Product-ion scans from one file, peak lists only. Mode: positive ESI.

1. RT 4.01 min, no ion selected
# very strong
346.3000

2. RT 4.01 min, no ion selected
# very strong
627.5000

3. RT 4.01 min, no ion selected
# very strong
649.5000

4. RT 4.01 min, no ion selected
# very strong
184.1000

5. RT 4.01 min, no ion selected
# very strong
623.5000

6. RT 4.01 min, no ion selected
# very strong
570.6000

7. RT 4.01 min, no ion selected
# very strong
184.1000

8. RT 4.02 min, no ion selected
# very strong
603.5000

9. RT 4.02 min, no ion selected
# very strong
184.1000

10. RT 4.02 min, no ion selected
# very strong
575.5000

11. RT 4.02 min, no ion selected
# very strong
346.3000

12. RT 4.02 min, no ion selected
# very strong
184.1000

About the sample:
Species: Mus musculus
Instrument: Agilent 6460 QQQ
Study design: Mouse liver metabolites were mixed with condensates of the MED1 low-complexity domain and phage lambda RNA. Input, aqueous and condensate phases were compared to quantify phospholipid enrichment using isotope-labelled standards. Subsets varied the timing of metabolite addition and the heat step.
Metabolite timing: added before incubation
Extract: no heat step
Treatment: MED1 low-complexity domain with 150 nM RNA
Method: standard dilution 1 in 300
Fraction: condensate
Material: liver metabolite extract with MED1 condensates
Data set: Biomolecular condensates create phospholipid-enriched microenvironments (Part 6)
Accession: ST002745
